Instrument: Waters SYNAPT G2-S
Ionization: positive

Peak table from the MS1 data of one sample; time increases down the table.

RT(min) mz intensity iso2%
10.16 441.297 6.2e2 -
10.16 273.095 5.2e2 -
10.16 157.084 5.0e2 -
10.16 106.951 4.8e2 -
10.16 799.663 4.1e2 -
10.16 373.219 4.1e2 -
10.16 207.098 3.9e2 -
10.16 176.118 3.9e2 -
10.16 178.122 3.7e2 -
10.16 361.147 3.3e2 -
10.16 820.734 3.2e2 -
10.16 262.113 3.1e2 -
10.16 291.161 2.8e2 -
10.16 174.938 2.8e2 -
10.16 280.099 2.3e2 -
10.16 787.637 2.2e2 -
10.16 175.097 2.1e2 -
10.16 263.197 1.9e2 -
10.22 427.339 2.4e3 -
10.22 471.364 2.0e3 -
10.22 495.337 1.2e3 -
10.22 125.071 5.7e2 -
10.22 284.294 4.4e2 -
10.22 287.146 3.9e2 -
10.22 311.148 2.5e2 -
10.22 253.141 2.0e2 -
10.30 187.097 4.7e2 -
10.30 164.144 3.8e2 -
10.30 165.139 2.5e2 -
10.30 232.897 2.1e2 -
10.36 841.668 4.8e2 -
10.36 201.111 4.6e2 -
10.36 349.272 4.4e2 -
10.36 284.331 1.9e2 -
10.36 192.149 1.6e2 -
10.43 179.064 1.5e3 -
10.43 216.129 5.6e2 -
10.43 249.147 3.0e2 -
10.43 100.077 2.9e2 -
10.43 388.851 2.4e2 -
10.43 294.175 1.8e2 -
10.43 231.086 1.8e2 -
10.43 447.902 1.4e2 -
10.49 137.107 7.6e2 -
10.49 150.092 3.2e2 -
10.49 610.188 2.3e2 -
10.49 326.377 2.2e2 -
10.49 136.076 2.2e2 -
10.55 162.103 6.5e2 -
10.55 847.759 4.2e2 -
10.55 130.160 3.5e2 -
10.55 429.240 3.5e2 -
10.55 675.514 3.1e2 -
10.55 312.258 2.4e2 -
10.55 634.875 2.2e2 -
10.55 578.524 2.0e2 -
10.55 127.088 1.9e2 -
10.55 537.488 1.7e2 -
10.63 152.119 5.7e2 -
10.63 702.861 4.5e2 -
10.63 329.157 3.3e2 -
10.63 717.561 2.2e2 -
10.63 184.114 2.1e2 -
10.63 769.595 1.5e2 -
10.68 291.193 3.4e2 -
10.68 299.109 3.0e2 -
10.68 251.124 2.8e2 -
10.68 335.184 1.7e2 -
10.68 188.130 1.3e2 -
10.76 335.126 1.4e3 -
10.76 271.152 9.9e2 -
10.76 414.272 9.8e2 -
10.76 233.079 6.5e2 -
10.76 259.115 5.2e2 -
10.76 317.136 5.2e2 -
10.76 261.146 4.9e2 -
10.76 701.641 4.7e2 -
10.76 245.136 4.6e2 -
10.76 190.135 4.1e2 -
10.76 229.105 4.0e2 -
10.76 133.077 3.7e2 -
10.76 605.401 3.3e2 -
10.76 420.887 2.9e2 -
10.76 842.714 2.6e2 -
10.76 272.190 2.4e2 -
10.76 214.115 2.3e2 -
10.76 836.770 2.2e2 -
10.76 784.733 2.2e2 -
10.76 149.071 2.1e2 -
10.76 842.735 1.9e2 -
10.76 339.156 1.8e2 -
10.82 338.341 1.3e3 -
10.82 134.072 3.8e2 -
10.82 575.501 3.5e2 -
10.82 773.625 3.1e2 -
10.82 827.689 3.0e2 -
10.82 269.136 2.9e2 -
10.82 191.105 2.1e2 -
10.82 309.166 2.1e2 -
10.82 171.063 2.1e2 -
10.82 164.082 2.0e2 -
10.82 228.269 1.9e2 -
10.82 227.955 1.7e2 -
10.90 216.126 4.6e2 -
10.90 731.574 2.7e2 -
10.90 180.103 2.5e2 -
10.90 844.699 2.1e2 -
10.90 427.245 1.9e2 -
10.90 177.138 1.8e2 -
10.90 427.211 1.6e2 -
10.95 343.131 6.3e2 -
10.95 804.652 3.6e2 -
10.95 302.078 3.2e2 -
10.95 361.144 3.2e2 -
10.95 259.114 3.2e2 -
10.95 327.249 3.0e2 -
10.95 174.102 3.0e2 -
10.95 580.423 2.9e2 -
10.95 813.655 2.8e2 -
10.95 847.747 2.6e2 -
10.95 166.122 1.7e2 -
11.01 231.121 6.3e2 -
11.01 841.719 5.1e2 -
11.01 139.087 5.0e2 -
11.01 190.110 2.3e2 -
11.01 375.252 1.5e2 -
11.01 167.094 1.5e2 -
11.09 815.708 7.6e2 -
11.09 379.115 4.0e2 -
11.09 343.175 3.9e2 -
11.09 147.093 3.3e2 -
11.09 249.145 2.6e2 -
11.09 789.638 2.3e2 -
11.09 295.152 2.3e2 -
11.09 154.098 1.9e2 -
11.09 325.196 1.6e2 -
11.14 311.126 2.5e3 -
11.14 826.702 5.0e2 -
11.14 120.081 3.7e2 -
11.14 385.292 3.5e2 -
11.14 800.691 3.3e2 -
11.14 816.699 3.0e2 -
11.14 684.206 1.8e2 -
11.14 252.198 1.6e2 -
11.14 573.487 1.6e2 -
11.14 287.153 1.5e2 -
11.14 219.115 1.4e2 -
11.22 809.729 2.8e2 -
11.22 599.507 2.8e2 -
11.22 277.105 2.3e2 -
11.22 692.839 2.0e2 -
11.22 237.171 1.9e2 -
11.28 611.425 7.9e2 -
11.28 109.077 5.7e2 -
11.28 166.134 3.7e2 -
11.28 273.131 3.5e2 -
11.28 299.184 2.7e2 -
11.28 246.102 2.2e2 -
11.28 241.105 2.2e2 -
11.28 205.145 1.4e2 -
11.36 136.022 4.9e2 -
11.36 361.148 3.6e2 -
11.36 227.126 3.5e2 -
11.36 262.182 2.4e2 -
11.36 168.114 1.9e2 -
11.36 139.106 1.5e2 -
11.41 493.349 1.2e3 -
11.41 843.695 4.1e2 -
11.41 455.313 3.7e2 -
11.41 829.688 3.6e2 -
11.41 241.175 2.4e2 -
11.41 272.152 2.3e2 -
11.41 316.180 2.2e2 -
11.41 789.614 2.0e2 -
11.41 233.139 1.3e2 -
11.47 841.666 4.9e2 -
11.47 258.139 3.7e2 -
11.47 302.082 2.8e2 -
11.47 175.084 2.3e2 -
11.47 349.182 2.2e2 -
11.47 181.108 2.2e2 -
11.47 214.253 2.0e2 -
11.47 173.109 2.0e2 -
11.47 180.082 1.6e2 -
11.47 354.895 1.5e2 -
11.47 178.097 1.4e2 -
11.55 661.463 1.5e3 -
11.55 799.682 5.9e2 -
11.55 177.114 4.1e2 -
11.55 161.108 3.6e2 -
11.55 640.944 3.3e2 -
11.55 259.093 2.6e2 -
11.55 832.237 2.4e2 -
11.55 177.103 2.1e2 -
11.61 638.467 4.5e2 -
11.61 151.123 4.2e2 -
11.61 259.152 4.0e2 -
11.61 164.107 3.6e2 -
11.61 167.118 3.2e2 -
11.61 179.118 2.8e2 -
11.61 184.111 2.5e2 -
11.61 149.072 2.0e2 -
11.61 602.520 1.7e2 -
11.68 308.207 3.6e2 -
11.68 361.245 2.3e2 -
11.68 320.863 2.2e2 -
11.74 122.097 2.1e3 -
11.74 174.128 1.1e3 -
11.74 803.658 6.7e2 -
11.74 227.129 3.4e2 -
11.74 249.147 3.2e2 -
11.74 194.129 2.7e2 -
11.74 271.168 2.4e2 -
11.74 152.061 1.6e2 -
11.82 840.717 2.1e3 -
11.82 331.209 8.4e2 -
11.82 354.285 8.2e2 -
11.82 441.300 8.0e2 -
11.82 801.691 7.9e2 -
11.82 830.678 7.2e2 -
11.82 239.090 6.5e2 -
11.82 836.761 6.0e2 -
11.82 263.162 4.1e2 -
11.82 251.126 4.1e2 -
11.82 176.118 4.0e2 -
11.82 280.095 3.6e2 -
11.82 337.233 3.3e2 -
11.82 192.138 3.1e2 -
11.82 329.232 3.0e2 -
11.82 420.884 3.0e2 -
11.82 167.081 2.8e2 -
11.82 843.713 2.5e2 -
11.82 192.114 2.4e2 -
11.82 269.136 2.4e2 -
11.82 816.657 2.3e2 -
11.82 787.589 2.2e2 -
11.82 537.487 2.0e2 -
11.82 309.169 1.9e2 -
11.82 289.177 1.8e2 -
11.88 825.693 1.9e3 -
11.88 413.266 1.8e3 -
11.88 782.720 1.4e3 -
11.88 123.092 1.4e3 -
11.88 335.126 1.4e3 -
11.88 799.676 1.3e3 -
11.88 773.662 1.2e3 -
11.88 301.141 1.1e3 -
11.88 243.120 1.0e3 -
11.88 138.103 1.0e3 -
11.88 218.108 7.8e2 -
11.88 293.172 7.8e2 -
11.88 789.678 7.1e2 -
11.88 800.678 6.9e2 -
11.88 835.754 5.8e2 -
11.88 847.755 5.4e2 -
11.88 279.193 5.3e2 -
11.88 820.739 4.9e2 -
11.88 701.643 4.7e2 -
11.88 794.714 3.8e2 -
11.88 769.706 3.5e2 -
11.88 299.149 3.3e2 -
11.88 498.901 2.5e2 -
11.88 805.653 2.3e2 -
11.88 359.201 2.3e2 -
11.88 625.518 2.2e2 -
11.88 241.105 2.1e2 -
11.88 797.623 2.1e2 -
11.88 228.234 1.9e2 -
11.88 217.131 1.8e2 -
11.88 272.192 1.8e2 -
11.88 172.097 1.7e2 -
11.93 840.710 2.1e3 -
11.93 808.737 1.7e3 -
11.93 261.147 5.2e2 -
11.93 745.604 4.4e2 -
11.93 669.463 3.0e2 -
11.93 789.636 3.0e2 -
11.93 272.153 2.8e2 -
11.93 124.076 2.6e2 -
11.93 155.155 2.5e2 -
11.93 815.643 2.3e2 -
11.93 171.063 2.2e2 -
11.93 190.108 2.0e2 -
11.93 717.550 1.6e2 -
12.01 745.594 9.2e2 -
12.01 771.613 5.7e2 -
12.01 355.070 5.0e2 -
12.01 199.095 3.3e2 -
12.01 130.159 3.0e2 -
12.01 359.205 2.2e2 -
12.01 193.108 2.0e2 -
12.01 758.221 1.9e2 -
12.07 136.113 8.3e2 -
12.07 782.730 7.4e2 -
12.07 150.103 5.4e2 -
12.07 367.153 4.2e2 -
12.07 307.152 3.8e2 -
12.07 138.055 2.7e2 -
12.07 267.158 2.4e2 -
12.07 249.184 1.5e2 -
12.15 575.505 3.9e2 -
12.15 836.771 3.1e2 -
12.15 134.097 2.6e2 -
12.15 717.565 2.4e2 -
12.15 242.848 2.3e2 -
12.15 206.128 2.2e2 -
12.15 160.087 1.7e2 -
12.20 686.201 2.1e3 -
12.20 187.127 8.9e2 -
12.20 313.163 5.4e2 -
12.20 844.716 3.0e2 -
12.20 206.190 2.9e2 -
12.20 178.121 2.6e2 -
12.20 329.209 2.5e2 -
12.20 368.425 2.4e2 -
12.20 163.123 2.4e2 -
12.28 357.147 2.1e3 -
12.28 130.065 5.4e2 -
12.28 114.092 4.3e2 -
12.28 841.674 3.2e2 -
12.28 149.108 3.2e2 -
12.28 745.583 2.8e2 -
12.28 773.622 2.6e2 -
12.28 237.172 2.3e2 -
12.28 244.120 1.4e2 -
12.34 125.083 2.4e3 -
12.34 815.713 4.4e2 -
12.34 689.534 3.8e2 -
12.34 280.098 3.7e2 -
12.34 166.109 3.3e2 -
12.34 325.199 3.3e2 -
12.34 221.076 3.2e2 -
12.34 413.324 2.4e2 -
12.34 123.101 2.3e2 -
12.34 161.020 1.8e2 -
12.34 731.586 1.4e2 -
12.39 229.105 3.6e2 -
12.39 329.195 3.5e2 -
12.39 255.119 2.8e2 -
12.39 167.081 2.6e2 -
12.39 773.651 2.5e2 -
12.39 769.593 2.4e2 -
12.39 181.109 2.2e2 -
12.39 779.681 1.4e2 -
12.47 158.097 1.1e3 -
12.47 271.188 8.5e2 -
12.47 829.660 7.9e2 -
12.47 144.081 5.1e2 -
12.47 843.703 4.2e2 -
12.47 287.146 3.7e2 -
12.47 179.118 2.9e2 -
12.47 106.951 2.8e2 -
12.47 309.167 2.6e2 -
12.47 827.680 2.0e2 -
12.47 200.145 2.0e2 -
12.47 191.094 1.8e2 -
12.53 301.162 8.7e2 -
12.53 187.095 6.2e2 -
12.53 358.152 4.3e2 -
12.53 273.094 4.3e2 -
12.53 139.098 4.2e2 -
12.53 178.134 4.1e2 -
12.53 313.235 3.2e2 -
12.53 195.122 2.9e2 -
12.53 214.253 2.4e2 -
12.53 241.178 2.1e2 -
12.53 208.131 1.9e2 -
12.53 173.107 1.8e2 -
12.61 164.119 4.5e2 -
12.61 385.294 3.8e2 -
12.61 135.092 3.3e2 -
12.61 399.251 3.2e2 -
12.61 174.102 2.8e2 -
12.61 304.300 2.3e2 -
12.61 262.113 2.3e2 -
12.61 136.076 1.7e2 -
12.61 262.137 1.7e2 -
12.61 338.343 1.6e2 -
12.66 111.092 7.0e2 -
12.66 103.076 4.5e2 -
12.66 172.113 4.0e2 -
12.66 259.152 4.0e2 -
12.66 168.114 2.3e2 -
12.66 253.143 2.0e2 -
12.66 804.643 1.9e2 -
12.66 252.198 1.7e2 -
12.74 825.699 1.7e3 30
12.74 337.105 1.1e3 -
12.74 441.298 9.0e2 -
12.74 213.146 9.0e2 -
12.74 820.735 7.7e2 -
12.74 355.152 7.6e2 -
12.74 175.133 6.1e2 -
12.74 575.500 5.8e2 -
12.74 601.520 5.5e2 -
12.74 200.238 3.9e2 -
12.74 385.291 3.7e2 -
12.74 151.087 3.5e2 -
12.74 175.098 3.4e2 -
12.74 813.652 3.2e2 -
